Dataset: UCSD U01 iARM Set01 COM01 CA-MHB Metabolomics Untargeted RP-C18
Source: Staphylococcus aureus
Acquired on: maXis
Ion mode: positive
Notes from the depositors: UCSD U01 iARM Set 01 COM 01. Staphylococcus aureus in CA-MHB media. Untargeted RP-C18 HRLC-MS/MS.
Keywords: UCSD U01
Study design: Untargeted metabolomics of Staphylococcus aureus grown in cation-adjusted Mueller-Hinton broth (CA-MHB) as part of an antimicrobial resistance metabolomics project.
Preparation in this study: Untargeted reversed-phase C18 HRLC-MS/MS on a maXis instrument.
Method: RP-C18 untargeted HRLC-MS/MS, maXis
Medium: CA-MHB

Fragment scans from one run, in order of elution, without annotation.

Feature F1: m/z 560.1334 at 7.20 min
[223.066, 11], [224.065, 8], [225.062, 14], [226.066, 9], [287.012, 8], [299.064, 8], [300.062, 7], [301.063, 21], [302.064, 15], [303.062, 6], [356.066, 9], [357.072, 20], [358.077, 18], [560.133, 100]

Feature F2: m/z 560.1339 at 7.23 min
[225.064, 19], [285.010, 18], [299.070, 17], [301.059, 26], [357.072, 24], [358.069, 21], [560.135, 100]

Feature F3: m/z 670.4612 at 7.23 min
[117.097, 4], [175.139, 4], [186.131, 2], [233.181, 2], [667.461, 4], [667.785, 3], [668.122, 3], [670.459, 100]

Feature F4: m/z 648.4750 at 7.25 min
[99.085, 6], [117.097, 48], [147.121, 10], [175.137, 30], [189.170, 6], [233.178, 8], [291.118, 10], [347.179, 27], [403.236, 7], [441.291, 27], [442.303, 8], [648.466, 100]

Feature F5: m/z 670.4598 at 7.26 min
[117.096, 4], [175.136, 3], [186.128, 2], [233.180, 1], [244.166, 1], [667.456, 1], [667.796, 2], [668.126, 1], [668.459, 1], [670.460, 100]

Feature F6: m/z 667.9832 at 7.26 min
[117.096, 100], [157.104, 24], [175.139, 92], [186.129, 36], [215.148, 26], [233.177, 55], [313.205, 43], [389.251, 29], [429.291, 34], [608.396, 27]

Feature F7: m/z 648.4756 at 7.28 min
[87.051, 15], [99.086, 9], [117.096, 100], [147.122, 18], [157.129, 11], [175.136, 58], [233.177, 17], [284.821, 10], [291.114, 22], [347.181, 43], [348.187, 10], [403.240, 9], [441.293, 52], [442.300, 14]

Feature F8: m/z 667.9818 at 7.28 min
[81.039, 23], [115.078, 24], [117.096, 100], [157.108, 24], [175.137, 63], [176.142, 27], [233.177, 34], [313.204, 21], [331.211, 30], [496.273, 23], [552.341, 26], [622.031, 23]

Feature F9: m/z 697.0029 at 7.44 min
[81.035, 32], [99.085, 20], [117.095, 100], [175.137, 75], [186.125, 30], [233.178, 46], [244.168, 24], [291.216, 24], [313.198, 18], [390.249, 21], [545.368, 17], [679.456, 23]

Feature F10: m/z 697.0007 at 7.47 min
[115.080, 40], [117.096, 100], [175.136, 75], [186.128, 40], [233.179, 45], [447.293, 28]

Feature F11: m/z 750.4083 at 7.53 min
[709.382, 100], [710.387, 49], [711.382, 49], [712.377, 14], [747.494, 3]

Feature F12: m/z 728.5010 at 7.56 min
[117.096, 8], [175.137, 3], [233.179, 4], [685.440, 6], [686.454, 4], [728.497, 100]

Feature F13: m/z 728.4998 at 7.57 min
[117.096, 5], [175.134, 3], [186.129, 2], [215.150, 2], [233.177, 1], [685.434, 3], [728.501, 100]

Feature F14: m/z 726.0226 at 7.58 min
[117.096, 100], [175.138, 63], [186.126, 32], [233.178, 42], [255.159, 23], [291.223, 21], [313.204, 23], [331.210, 16], [685.436, 43], [686.439, 20]

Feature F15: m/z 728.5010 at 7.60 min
[115.079, 1], [117.096, 4], [157.109, 1], [175.136, 3], [186.128, 2], [233.176, 2], [331.209, 1], [389.254, 1], [447.296, 1], [487.320, 1], [488.330, 1], [685.437, 2], [686.431, 1], [728.500, 100]

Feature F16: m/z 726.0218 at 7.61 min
[117.095, 100], [157.127, 12], [175.136, 63], [186.127, 11], [233.178, 53], [291.217, 22], [371.242, 14], [389.258, 16], [429.285, 15], [685.440, 23]

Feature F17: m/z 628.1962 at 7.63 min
[223.067, 52], [224.068, 12], [225.047, 23], [281.053, 10], [285.012, 36], [299.065, 47], [300.066, 15], [355.072, 100], [356.073, 33], [357.070, 18], [359.031, 24], [371.104, 24], [372.105, 10], [429.089, 9]

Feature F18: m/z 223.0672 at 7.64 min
[73.054, 10], [116.976, 10], [133.018, 5], [169.037, 11], [191.005, 35], [192.009, 8], [207.035, 35], [208.033, 8], [209.015, 100], [210.016, 10]

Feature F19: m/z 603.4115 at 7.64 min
[157.125, 5], [603.410, 100]

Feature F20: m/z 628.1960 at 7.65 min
[223.067, 61], [224.068, 12], [225.047, 26], [281.053, 11], [285.012, 42], [286.014, 12], [299.064, 58], [300.064, 15], [355.072, 100], [356.072, 37], [357.070, 23], [359.030, 25], [371.103, 24], [429.091, 10]

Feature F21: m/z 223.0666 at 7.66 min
[155.978, 10], [169.039, 11], [191.006, 42], [207.035, 67], [208.036, 14], [209.015, 100]

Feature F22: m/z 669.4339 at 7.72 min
[87.050, 9], [227.132, 4], [261.170, 3], [483.373, 3], [646.433, 12], [646.931, 3], [667.452, 5], [669.431, 100]

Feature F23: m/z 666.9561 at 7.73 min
[87.049, 100], [117.097, 53], [136.066, 36], [203.132, 29], [261.175, 22], [622.029, 29], [646.426, 59], [646.930, 45], [647.441, 22]

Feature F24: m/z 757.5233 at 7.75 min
[117.096, 4], [175.136, 7], [186.131, 1], [233.179, 1], [244.168, 1], [255.164, 1], [291.221, 2], [447.283, 1], [713.397, 1], [757.521, 100]

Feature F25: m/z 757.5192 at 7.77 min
[117.095, 8], [175.138, 3], [176.141, 2], [186.127, 3], [215.146, 1], [233.178, 4], [291.218, 2], [313.201, 1], [331.207, 1], [447.293, 1], [563.375, 1], [713.394, 2], [757.522, 100]

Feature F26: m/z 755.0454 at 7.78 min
[117.095, 58], [157.109, 23], [175.135, 54], [186.130, 17], [233.179, 45], [331.222, 7], [371.242, 8], [389.255, 8], [545.372, 9], [710.387, 47], [711.299, 8], [711.382, 100], [712.386, 60], [713.387, 13]

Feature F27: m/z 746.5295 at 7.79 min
[81.037, 7], [115.080, 12], [117.096, 100], [119.091, 18], [175.136, 43], [176.139, 9], [186.128, 7], [233.179, 27], [255.163, 9], [389.255, 6], [545.367, 8], [709.382, 92], [710.383, 21], [744.846, 10]

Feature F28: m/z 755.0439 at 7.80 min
[117.096, 69], [157.108, 12], [175.137, 43], [186.129, 22], [215.152, 11], [233.179, 32], [291.218, 10], [313.200, 13], [371.242, 13], [389.251, 10], [710.388, 43], [711.384, 100], [712.381, 52], [713.401, 8]

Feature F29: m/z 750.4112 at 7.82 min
[81.037, 4], [115.079, 3], [117.095, 15], [175.137, 11], [233.177, 7], [313.201, 5], [371.253, 3], [447.293, 3], [505.344, 3], [709.302, 8], [709.381, 100], [710.387, 49], [711.383, 60], [712.382, 24]

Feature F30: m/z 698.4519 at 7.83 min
[87.049, 12], [203.132, 6], [698.453, 100]

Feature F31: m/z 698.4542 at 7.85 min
[87.047, 6], [203.133, 2], [675.468, 4], [698.452, 100]

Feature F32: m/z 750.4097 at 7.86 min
[117.096, 10], [175.138, 5], [233.175, 5], [389.258, 4], [709.382, 100], [710.387, 47], [711.384, 43], [712.385, 20]

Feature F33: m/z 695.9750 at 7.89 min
[87.050, 100], [117.094, 20], [203.131, 28], [675.962, 26], [693.464, 27]

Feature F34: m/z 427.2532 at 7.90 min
[164.990, 26], [179.004, 56], [180.984, 50], [195.001, 48], [196.979, 28], [197.015, 100], [198.994, 69], [210.994, 32], [213.009, 97], [214.988, 51], [229.005, 77], [265.077, 49], [281.072, 40], [427.255, 85]

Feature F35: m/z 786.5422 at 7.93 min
[117.095, 7], [175.135, 3], [186.126, 2], [233.177, 5], [291.223, 2], [313.197, 2], [349.265, 1], [545.372, 1], [786.540, 100]

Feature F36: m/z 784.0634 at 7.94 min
[117.097, 100], [175.137, 75], [186.128, 33], [233.177, 71], [291.221, 19]

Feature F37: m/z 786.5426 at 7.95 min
[117.095, 6], [118.100, 1], [157.106, 1], [175.135, 4], [186.125, 2], [233.179, 3], [234.180, 1], [291.224, 1], [313.206, 1], [331.211, 1], [389.249, 1], [621.416, 1], [786.540, 100]

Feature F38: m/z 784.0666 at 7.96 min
[117.095, 100], [118.099, 14], [157.107, 17], [175.138, 77], [186.128, 40], [215.149, 14], [233.177, 50], [234.183, 13], [244.168, 16], [291.221, 25], [313.201, 13], [331.213, 13], [784.065, 14]

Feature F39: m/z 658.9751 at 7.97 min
[99.085, 35], [136.068, 34], [157.126, 100], [331.251, 31], [371.239, 35]

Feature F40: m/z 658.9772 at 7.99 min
[99.085, 27], [115.081, 29], [117.096, 27], [157.128, 100], [215.163, 28]

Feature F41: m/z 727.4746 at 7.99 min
[87.049, 15], [203.136, 3], [704.965, 3], [727.473, 100]

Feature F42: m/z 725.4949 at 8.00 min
[87.049, 100], [203.132, 55], [341.197, 26], [685.446, 24], [704.465, 38]

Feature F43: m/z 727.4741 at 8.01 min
[87.049, 11], [145.093, 2], [203.129, 3], [685.438, 2], [704.468, 5], [727.475, 100]

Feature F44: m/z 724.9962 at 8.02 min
[87.049, 100], [203.129, 31], [685.423, 39], [704.468, 53]

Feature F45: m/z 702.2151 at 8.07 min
[223.067, 46], [225.047, 14], [281.053, 11], [285.012, 28], [299.064, 47], [300.065, 14], [355.072, 100], [356.073, 34], [357.069, 20], [359.031, 43], [360.030, 12], [371.102, 27], [372.104, 12], [429.090, 22]

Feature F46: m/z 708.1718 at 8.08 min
[223.067, 35], [224.070, 20], [225.063, 30], [285.013, 29], [299.065, 29], [300.064, 20], [301.064, 30], [355.071, 23], [356.072, 36], [357.070, 60], [358.069, 40], [361.031, 23], [431.092, 19], [708.169, 100]

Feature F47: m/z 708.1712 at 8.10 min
[223.064, 28], [225.058, 32], [287.009, 20], [300.066, 19], [355.072, 18], [356.071, 48], [357.072, 59], [358.073, 48], [359.030, 29], [360.028, 20], [361.026, 26], [362.023, 21], [431.096, 17], [708.170, 100]

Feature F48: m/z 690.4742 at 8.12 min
[157.128, 3], [190.906, 3], [357.068, 2], [371.246, 3], [686.797, 3], [687.142, 21], [687.478, 19], [687.795, 7], [688.151, 3], [690.473, 100]

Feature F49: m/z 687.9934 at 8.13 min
[87.048, 38], [117.094, 45], [157.126, 100], [175.138, 48], [190.906, 38], [273.208, 39], [355.076, 31], [356.076, 32], [359.031, 70], [487.330, 32], [669.450, 36], [685.440, 40]

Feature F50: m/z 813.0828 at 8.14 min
[117.096, 100], [175.136, 70], [186.130, 25], [215.149, 32], [233.179, 50], [291.218, 22]

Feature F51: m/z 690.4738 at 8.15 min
[117.096, 2], [157.126, 5], [190.906, 2], [686.804, 2], [687.142, 6], [687.475, 5], [687.803, 3], [688.138, 3], [690.474, 100]

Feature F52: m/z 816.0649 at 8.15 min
[115.081, 1], [117.095, 6], [157.110, 2], [175.138, 4], [186.126, 3], [233.179, 4], [331.209, 2], [371.245, 2], [389.255, 2], [814.552, 9], [816.064, 100]

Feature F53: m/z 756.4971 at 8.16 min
[87.049, 9], [117.096, 3], [203.131, 4], [229.148, 3], [712.375, 5], [733.495, 4], [733.998, 2], [754.509, 3], [756.497, 100]

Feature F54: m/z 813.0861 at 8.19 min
[117.095, 100], [175.136, 77], [186.129, 60], [215.147, 29], [233.179, 60], [291.219, 36], [313.203, 27], [445.275, 19]

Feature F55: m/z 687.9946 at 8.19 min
[99.088, 51], [117.096, 49], [157.128, 78], [190.905, 100], [299.065, 62], [686.104, 51], [686.461, 55]

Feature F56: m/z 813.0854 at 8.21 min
[117.095, 100], [157.108, 28], [175.138, 87], [186.127, 64], [215.150, 40], [233.177, 57], [255.159, 28], [621.420, 28]

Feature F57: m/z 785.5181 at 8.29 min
[87.049, 16], [203.134, 4], [785.518, 100]

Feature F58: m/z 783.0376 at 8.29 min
[87.051, 100], [145.090, 27], [762.516, 32]

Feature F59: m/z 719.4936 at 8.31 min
[157.128, 7], [215.167, 4], [295.191, 3], [495.266, 5], [551.334, 3], [663.445, 5], [664.455, 3], [719.497, 100]

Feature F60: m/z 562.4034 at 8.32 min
[251.049, 14], [282.283, 71], [299.309, 15], [307.112, 43], [309.326, 18], [310.311, 47], [327.338, 12], [363.173, 100], [364.174, 16], [419.240, 42], [475.297, 24], [476.301, 12], [559.387, 24], [559.519, 12]
